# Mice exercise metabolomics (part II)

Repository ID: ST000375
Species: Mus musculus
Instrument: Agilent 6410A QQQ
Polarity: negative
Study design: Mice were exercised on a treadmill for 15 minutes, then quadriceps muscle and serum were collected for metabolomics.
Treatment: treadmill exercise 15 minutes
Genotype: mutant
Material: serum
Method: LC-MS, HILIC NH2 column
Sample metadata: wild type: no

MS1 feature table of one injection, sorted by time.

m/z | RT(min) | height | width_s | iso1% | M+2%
261.059 | 17.76 | 1.2e3 | 10 | - | -
168.841 | 17.76 | 1.2e3 | 12 | - | -
60.996 | 17.76 | 1.1e3 | 25 | - | -
255.826 | 17.76 | 8.9e2 | 7 | - | -
288.911 | 17.79 | 3.3e3 | 17 | - | -
197.810 | 17.79 | 2.1e3 | 14 | - | -
325.020 | 17.79 | 2.1e3 | 15 | - | -
234.924 | 17.79 | 2.1e3 | 8 | - | -
233.928 | 17.79 | 2.1e3 | 13 | - | -
339.037 | 17.79 | 1.4e3 | 16 | - | -
345.092 | 17.79 | 1.3e3 | 14 | - | -
287.914 | 17.79 | 1.1e3 | 15 | - | -
173.961 | 17.79 | 9.9e2 | 26 | - | -
256.239 | 17.79 | 9.2e2 | 51 | - | -
258.924 | 17.81 | 1.3e3 | 24 | - | -
285.102 | 17.81 | 1.1e3 | 14 | - | -
249.040 | 17.82 | 3.1e3 | 10 | - | -
132.940 | 17.86 | 1.6e3 | 52 | - | -
171.140 | 17.86 | 8.5e2 | 21 | - | -
775.358 | 17.87 | 1.2e3 | 10 | 84 | -
496.894 | 17.87 | 1.1e3 | 17 | - | -
307.081 | 17.87 | 8.7e2 | 10 | - | -
494.903 | 17.87 | 8.1e2 | 7 | - | -
520.930 | 17.89 | 2.1e3 | 15 | - | -
275.092 | 17.91 | 1.9e3 | 9 | - | -
134.894 | 17.91 | 1.4e3 | 5 | - | -
556.905 | 17.91 | 1.0e3 | 13 | - | -
442.955 | 17.92 | 3.4e3 | 16 | 18 | -
261.069 | 17.92 | 2.5e3 | 9 | - | -
229.046 | 17.92 | 2.1e3 | 7 | - | -
283.264 | 17.92 | 2.0e3 | 14 | - | -
828.961 | 17.94 | 1.1e3 | 20 | - | -
906.928 | 17.94 | 9.7e2 | 13 | 33 | -
370.027 | 17.97 | 2.4e3 | 24 | - | -
421.977 | 17.97 | 1.9e3 | 23 | - | -
234.917 | 17.97 | 1.3e3 | 14 | - | -
466.999 | 17.99 | 2.5e3 | 23 | 16 | -
815.042 | 17.99 | 1.5e3 | 19 | - | -
484.977 | 17.99 | 1.4e3 | 17 | - | -
562.962 | 17.99 | 1.4e3 | 18 | 31 | 88
853.001 | 17.99 | 1.4e3 | 20 | - | -
136.034 | 17.99 | 1.0e3 | 13 | - | -
581.973 | 17.99 | 9.4e2 | 13 | 57 | -
833.014 | 17.99 | 8.4e2 | 8 | - | -
808.966 | 18.02 | 2.9e3 | 21 | - | -
868.975 | 18.02 | 2.5e3 | 20 | - | -
772.999 | 18.02 | 2.1e3 | 19 | 30 | -
541.102 | 18.02 | 1.7e3 | 15 | 29 | -
807.979 | 18.02 | 9.3e2 | 21 | - | -
1100.566 | 18.02 | 8.6e2 | 12 | 49 | -
446.020 | 18.04 | 3.6e3 | 20 | - | -
427.016 | 18.04 | 2.8e3 | 18 | 18 | -
792.995 | 18.04 | 2.3e3 | 20 | - | -
1157.001 | 18.04 | 2.3e3 | 16 | - | -
1141.028 | 18.04 | 2.1e3 | 17 | 55 | -
791.001 | 18.04 | 1.7e3 | 21 | - | -
1122.054 | 18.04 | 1.5e3 | 14 | - | -
580.970 | 18.06 | 2.4e3 | 19 | - | -
138.984 | 18.06 | 1.5e3 | 19 | - | -
737.046 | 18.06 | 1.4e3 | 13 | 47 | -
832.018 | 18.06 | 1.4e3 | 18 | 67 | 28
703.075 | 18.06 | 1.4e3 | 17 | - | -
388.998 | 18.06 | 1.1e3 | 14 | - | -
1159.003 | 18.06 | 9.9e2 | 17 | - | -
806.979 | 18.07 | 3.7e3 | 20 | - | -
408.005 | 18.07 | 2.1e3 | 20 | - | -
844.933 | 18.07 | 1.4e3 | 21 | 37 | 74
406.005 | 18.07 | 9.7e2 | 21 | - | -
409.004 | 18.07 | 9.6e2 | 18 | - | -
907.066 | 18.09 | 2.5e3 | 13 | 62 | -
446.980 | 18.09 | 2.3e3 | 12 | - | -
577.060 | 18.09 | 1.8e3 | 13 | - | -
1087.098 | 18.09 | 1.3e3 | 15 | - | -
1100.065 | 18.09 | 1.3e3 | 11 | - | -
708.153 | 18.09 | 1.2e3 | 8 | 49 | -
797.011 | 18.09 | 1.1e3 | 11 | 40 | -
918.054 | 18.09 | 1.1e3 | 13 | 68 | -
1073.610 | 18.09 | 1.1e3 | 8 | - | -
696.400 | 18.09 | 1.0e3 | 15 | - | -
1092.082 | 18.09 | 9.9e2 | 11 | 80 | -
809.970 | 18.09 | 8.9e2 | 20 | - | -
447.971 | 18.09 | 8.1e2 | 15 | - | -
1073.098 | 18.11 | 2.2e3 | 9 | 84 | 24
899.077 | 18.11 | 1.5e3 | 11 | 73 | -
360.110 | 18.11 | 1.5e3 | 7 | - | -
926.042 | 18.11 | 1.4e3 | 12 | 80 | -
1123.049 | 18.11 | 1.4e3 | 14 | 36 | 60
1158.003 | 18.11 | 1.1e3 | 16 | - | -
1074.583 | 18.11 | 9.0e2 | 9 | - | -
1062.108 | 18.12 | 3.4e3 | 9 | 86 | -
1081.588 | 18.12 | 2.6e3 | 11 | 46 | -
173.018 | 18.12 | 2.5e3 | 10 | - | -
719.054 | 18.12 | 2.2e3 | 11 | - | -
528.995 | 18.12 | 8.6e2 | 10 | - | -
373.038 | 18.12 | 8.4e2 | 6 | - | -
150.982 | 18.14 | 2.3e3 | 18 | - | -
457.107 | 18.14 | 1.8e3 | 9 | 30 | -
192.992 | 18.14 | 1.7e3 | 20 | - | -
401.059 | 18.14 | 1.5e3 | 5 | - | -
1073.599 | 18.14 | 1.1e3 | 9 | 165 | -
